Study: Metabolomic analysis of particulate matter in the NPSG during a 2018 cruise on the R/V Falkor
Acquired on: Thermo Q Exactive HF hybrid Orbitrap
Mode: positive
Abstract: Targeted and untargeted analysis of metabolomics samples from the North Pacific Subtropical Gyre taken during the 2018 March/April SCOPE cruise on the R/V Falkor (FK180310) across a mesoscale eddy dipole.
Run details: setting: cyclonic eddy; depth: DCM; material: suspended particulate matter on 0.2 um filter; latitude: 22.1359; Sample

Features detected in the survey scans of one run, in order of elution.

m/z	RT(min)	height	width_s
179.010	20.13	7.7e4	27
325.163	20.13	4.5e4	13
249.185	20.13	3.8e4	59
284.927	20.15	2.1e5	44
244.935	20.15	1.7e5	73
260.912	20.15	1.4e5	50
140.017	20.15	1.1e5	23
78.956	20.15	8.7e4	15
165.031	20.15	8.3e4	34
98.991	20.15	4.8e4	22
356.279	20.15	4.7e4	14
327.179	20.15	4.1e4	14
246.932	20.16	6.8e4	29
158.165	20.16	4.0e4	150
174.946	20.18	1.0e5	37
73.065	20.18	8.2e4	645
218.955	20.18	6.9e4	61
164.921	20.18	6.0e4	7
350.899	20.19	1.4e5	42
286.924	20.19	7.4e4	25
188.948	20.19	6.3e4	13
163.978	20.19	5.1e4	6
316.188	20.19	4.8e4	12
239.089	20.19	4.2e4	7
326.884	20.21	7.6e4	49
392.855	20.22	7.2e4	21
121.966	20.22	6.7e4	60
309.131	20.22	4.0e4	10
214.939	20.24	2.2e5	58
482.842	20.24	9.4e4	19
118.123	20.24	8.1e4	174
285.928	20.24	7.4e4	34
300.904	20.24	5.4e4	30
216.936	20.24	3.5e4	5
64.987	20.25	7.6e4	7
180.940	20.25	6.6e4	21
138.983	20.25	5.3e4	12
165.012	20.27	1.0e5	29
187.978	20.27	1.0e5	27
548.815	20.27	8.4e4	12
243.948	20.27	6.3e4	18
95.050	20.27	6.2e4	10
310.905	20.27	4.5e4	6
73.077	20.28	7.5e4	10
294.874	20.28	6.8e4	5
190.924	20.28	5.8e4	14
416.870	20.30	1.4e5	32
313.996	20.30	1.4e5	36
116.071	20.30	1.2e5	375
150.001	20.30	8.6e4	23
189.957	20.30	6.8e4	13
123.010	20.30	6.6e4	23
97.040	20.30	5.8e4	68
396.865	20.31	9.2e4	24
341.157	20.31	8.5e4	23
162.999	20.31	8.0e4	13
369.188	20.31	7.8e4	19
376.878	20.31	7.1e4	17
304.175	20.31	7.0e4	8
230.917	20.31	5.5e4	12
85.077	20.33	1.5e5	5
335.978	20.33	7.6e4	16
120.940	20.33	4.8e4	13
294.952	20.34	2.0e5	58
425.853	20.34	1.4e5	33
271.115	20.34	9.2e4	29
211.094	20.34	8.0e4	22
418.847	20.36	1.5e5	30
348.878	20.36	1.1e5	24
80.948	20.36	1.1e5	30
285.131	20.36	8.2e4	24
136.971	20.36	6.7e4	18
313.163	20.36	5.2e4	20
129.332	20.37	2.8e5	22
352.876	20.37	1.9e5	43
128.875	20.37	1.1e5	8
234.077	20.37	1.1e5	42
93.022	20.37	9.7e4	57
128.817	20.37	8.4e4	5
505.837	20.37	5.8e4	8
160.965	20.39	2.2e5	50
60.064	20.39	1.8e5	32
140.082	20.39	9.4e4	22
400.870	20.40	2.1e5	64
94.546	20.40	1.9e5	9
283.115	20.40	1.2e5	38
622.357	20.40	7.7e4	11
242.914	20.42	2.6e5	42
227.970	20.42	1.6e5	48
605.793	20.42	1.1e5	5
480.848	20.42	9.3e4	19
360.896	20.42	9.3e4	6
385.183	20.42	8.7e4	16
177.976	20.42	8.1e4	21
293.136	20.42	7.7e4	25
112.062	20.42	6.5e4	21
442.863	20.46	2.1e5	41
564.831	20.46	1.0e5	16
95.050	20.46	6.4e4	13
129.031	20.48	2.4e5	6
652.758	20.48	1.8e5	23
128.876	20.48	1.3e5	29
269.136	20.48	1.0e5	7
782.737	20.48	9.8e4	11
266.929	20.49	2.1e5	40
655.330	20.49	1.4e5	6
157.083	20.49	1.3e5	15
544.829	20.49	1.2e5	15
610.803	20.49	1.1e5	5
295.152	20.49	1.1e5	14
327.141	20.49	9.1e4	32
73.065	20.49	8.7e4	13
186.912	20.49	8.4e4	22
677.774	20.49	8.1e4	8
229.950	20.49	8.1e4	23
64.986	20.49	7.7e4	15
292.876	20.51	2.9e5	42
334.865	20.51	2.8e5	36
254.932	20.51	2.0e5	55
63.064	20.51	1.0e5	5
334.898	20.51	1.0e5	15
235.850	20.51	7.5e4	9
60.056	20.52	1.4e5	70
608.794	20.52	1.2e5	22
644.839	20.52	1.0e5	9
122.072	20.52	8.6e4	5
243.948	20.52	5.7e4	5
781.302	20.54	1.0e5	13
82.538	20.55	1.6e5	50
360.922	20.57	1.2e5	19
524.812	20.57	1.1e5	23
210.943	20.57	7.2e4	8
290.160	20.57	6.8e4	11
88.113	20.58	1.5e5	13
85.077	20.58	1.3e5	21
93.022	20.58	1.1e5	9
226.905	20.58	1.1e5	40
113.071	20.58	9.8e4	37
251.126	20.58	8.6e4	38
87.056	20.58	6.6e4	7
332.869	20.60	1.3e5	24
196.941	20.60	9.9e4	23
211.094	20.60	8.8e4	7
480.821	20.61	2.7e5	42
531.817	20.61	2.5e5	28
526.834	20.61	1.8e5	12
638.778	20.61	1.1e5	24
112.087	20.61	1.0e5	20
229.949	20.61	8.3e4	6
99.044	20.61	6.6e4	7
504.837	20.63	3.1e5	75
544.829	20.63	1.6e5	12
782.737	20.63	1.5e5	18
647.779	20.63	1.3e5	8
750.301	20.63	1.1e5	9
329.157	20.63	1.1e5	44
835.756	20.63	9.9e4	10
188.128	20.63	8.0e4	8
440.829	20.64	3.0e5	32
372.893	20.64	2.5e5	68
781.803	20.66	1.0e5	9
399.874	20.67	2.7e5	54
454.843	20.67	1.5e5	50
333.902	20.67	1.3e5	29
444.855	20.67	1.3e5	13
594.832	20.67	1.1e5	6
294.874	20.67	1.1e5	25
227.127	20.67	9.3e4	15
591.859	20.67	8.8e4	9
369.188	20.67	8.8e4	11
80.948	20.67	8.2e4	8
832.815	20.69	1.3e5	11
438.864	20.70	1.7e5	48
119.090	20.72	1.1e5	24
334.898	20.72	8.4e4	6
106.087	20.72	7.5e4	10
546.794	20.73	3.0e5	45
834.285	20.73	1.3e5	11
209.942	20.73	1.2e5	8
235.850	20.73	1.0e5	19
678.816	20.73	8.5e4	6
571.810	20.75	1.7e5	55
865.284	20.75	1.6e5	12
311.146	20.75	1.2e5	36
131.118	20.75	1.0e5	11
845.768	20.75	9.6e4	14
359.895	20.75	9.5e4	5
95.061	20.75	8.3e4	13
88.113	20.75	6.7e4	4
233.991	20.76	1.2e5	32
112.087	20.76	1.0e5	8
325.162	20.76	8.0e4	5
129.061	20.78	1.8e5	11
269.136	20.78	1.4e5	20
125.082	20.78	1.4e5	7
837.730	20.78	1.3e5	8
874.805	20.78	1.1e5	12
444.906	20.78	1.0e5	7
689.774	20.79	1.2e5	21
386.888	20.79	1.2e5	27
253.105	20.81	2.3e5	74
398.841	20.81	1.3e5	35
426.851	20.81	1.3e5	34
73.532	20.81	9.1e4	11
63.064	20.81	8.2e4	6
267.121	20.82	1.3e5	34
886.764	20.82	1.3e5	15
700.797	20.82	1.2e5	5
630.779	20.82	1.2e5	7
251.125	20.82	9.2e4	4
84.064	20.82	8.9e4	7
84.964	20.84	1.2e5	27
448.864	20.84	1.2e5	5
332.869	20.84	1.2e5	4
765.743	20.85	1.2e5	12
128.876	20.87	1.5e5	27
637.796	20.87	1.3e5	4
149.023	20.87	9.5e4	13
413.861	20.88	1.3e5	9
276.941	20.88	1.1e5	10
443.904	20.90	2.0e5	60
506.874	20.90	1.2e5	19
69.045	20.90	1.1e5	4
359.894	20.90	9.0e4	12
477.842	20.91	2.3e5	38
227.335	20.91	2.0e5	42
458.875	20.91	9.3e4	7
711.757	20.93	1.9e5	19
104.071	20.93	1.2e5	22
181.170	20.93	1.2e5	38
316.921	20.93	1.0e5	5
877.749	20.94	1.4e5	11
129.030	20.96	2.1e5	20
865.786	20.96	1.4e5	8
455.864	20.96	1.4e5	9
697.823	20.96	1.3e5	5
782.738	20.96	9.7e4	7
136.971	20.96	8.9e4	13
61.975	20.96	8.7e4	6
846.748	20.97	1.6e5	13
845.773	20.97	9.4e4	7
180.044	20.97	8.8e4	6
444.905	20.97	8.2e4	5
128.845	20.98	1.8e5	39
82.538	20.98	1.8e5	12
848.717	20.98	1.4e5	9
95.086	20.98	1.0e5	12
129.061	21.01	1.7e5	10
196.941	21.01	1.5e5	5
731.762	21.01	1.3e5	6
112.076	21.01	8.7e4	8
704.807	21.03	2.5e5	18
792.294	21.03	2.2e5	38
839.799	21.04	1.8e5	14
881.790	21.04	1.6e5	12
122.547	21.04	1.5e5	11
715.797	21.04	1.5e5	8
73.077	21.04	1.2e5	19
209.942	21.04	1.0e5	12
598.842	21.06	2.0e5	16
750.303	21.06	1.8e5	7
647.782	21.06	1.5e5	9
123.007	21.06	1.3e5	8
735.807	21.07	3.1e5	11
895.786	21.07	2.9e5	17
630.783	21.07	2.4e5	34
837.730	21.07	2.3e5	7
532.814	21.07	1.8e5	71
673.805	21.07	1.6e5	15
872.769	21.09	1.1e5	12
458.875	21.10	1.8e5	12
677.313	21.10	1.5e5	4
444.855	21.10	1.5e5	11
845.276	21.10	1.2e5	14
670.803	21.12	3.2e5	33
640.834	21.12	2.7e5	11
315.937	21.12	1.5e5	48
757.788	21.12	1.4e5	9
827.739	21.12	1.1e5	11
75.056	21.12	1.0e5	6
586.785	21.13	1.7e5	59
544.829	21.13	1.4e5	27
799.780	21.13	1.2e5	7
374.892	21.13	1.1e5	18
788.788	21.15	2.5e5	27
114.559	21.15	2.2e5	13
652.762	21.15	2.0e5	38
740.817	21.15	2.0e5	28
721.778	21.15	1.9e5	27
330.876	21.15	1.5e5	24
237.110	21.15	1.5e5	57
851.290	21.15	1.2e5	9
602.849	21.16	1.9e5	11
750.802	21.16	1.4e5	6
254.932	21.18	2.1e5	24
130.134	21.18	1.6e5	22
64.987	21.18	1.3e5	7
425.853	21.18	1.3e5	18
360.922	21.18	1.2e5	20
360.897	21.18	9.6e4	6
524.820	21.19	2.7e5	38
359.922	21.19	2.6e5	50
678.775	21.19	2.5e5	6
186.957	21.19	2.1e5	62
846.748	21.19	2.0e5	23
578.832	21.19	9.2e4	8
572.808	21.21	2.9e5	11
224.912	21.21	2.4e5	35
275.940	21.21	2.1e5	27
647.781	21.21	1.6e5	13
413.861	21.21	1.5e5	15
386.888	21.21	1.4e5	9
571.349	21.21	1.1e5	10
655.331	21.22	3.2e5	24
794.803	21.22	2.5e5	33
253.962	21.22	2.2e5	23
674.749	21.22	2.0e5	38
436.841	21.22	1.8e5	32
122.547	21.22	1.4e5	10
97.076	21.22	1.1e5	13
757.789	21.24	1.7e5	18
629.843	21.25	1.8e5	19
699.796	21.27	2.5e5	19
841.770	21.27	1.8e5	6
171.149	21.27	1.3e5	9
664.789	21.27	1.3e5	9
832.313	21.28	3.0e5	16
835.757	21.28	2.7e5	21
531.833	21.28	2.6e5	34
713.825	21.28	2.6e5	25
615.814	21.28	2.5e5	16
662.816	21.28	2.3e5	8
613.838	21.28	1.6e5	11
94.547	21.28	1.5e5	8
708.812	21.28	1.3e5	11
252.890	21.30	2.7e5	28
750.303	21.30	2.5e5	20
671.834	21.30	2.4e5	35
692.784	21.30	2.0e5	35
315.906	21.30	1.3e5	11
870.702	21.31	2.4e5	18
644.840	21.31	2.4e5	11
135.102	21.31	2.1e5	363
754.784	21.31	2.0e5	28
360.922	21.31	1.6e5	12
448.864	21.31	1.5e5	9
118.065	21.31	1.4e5	7
790.822	21.32	3.0e5	13
227.337	21.32	2.2e5	26
837.728	21.32	2.2e5	15
609.833	21.32	2.1e5	23
848.720	21.32	1.9e5	11
761.294	21.32	1.8e5	25
765.741	21.32	1.6e5	15
292.875	21.32	1.6e5	8
624.830	21.32	1.4e5	5
646.312	21.32	1.3e5	10
142.967	21.32	1.2e5	10
236.933	21.34	3.1e5	26
865.285	21.34	3.0e5	4
651.825	21.34	2.3e5	19
171.099	21.34	2.0e5	26
822.746	21.34	1.5e5	8
228.910	21.35	2.3e5	35
689.774	21.35	2.3e5	15
128.845	21.35	2.3e5	33
514.834	21.35	2.1e5	19
666.321	21.35	2.1e5	33
598.843	21.35	1.6e5	9
139.095	21.35	1.3e5	6
608.802	21.37	3.1e5	5
700.766	21.37	2.4e5	30
877.747	21.37	2.1e5	20
803.285	21.37	1.4e5	13
602.349	21.38	3.2e5	26
268.902	21.38	3.1e5	30
613.339	21.38	2.6e5	17
537.874	21.38	2.4e5	21
773.756	21.38	2.4e5	22
781.803	21.38	2.3e5	33
591.358	21.38	2.1e5	32
740.817	21.38	1.6e5	10
660.780	21.38	1.3e5	4
795.738	21.38	1.1e5	8
664.850	21.40	3.0e5	23
748.831	21.40	2.7e5	11
755.817	21.40	2.4e5	35
466.858	21.40	2.0e5	5
506.874	21.40	1.9e5	27
611.805	21.40	1.7e5	8
544.828	21.40	1.1e5	4
210.943	21.40	9.8e4	10
824.765	21.41	2.8e5	35
608.776	21.41	1.9e5	33
455.864	21.41	1.5e5	13
719.304	21.41	1.5e5	10
805.758	21.41	1.3e5	6
458.875	21.41	1.2e5	11
114.559	21.41	1.0e5	9
157.083	21.43	3.2e5	30
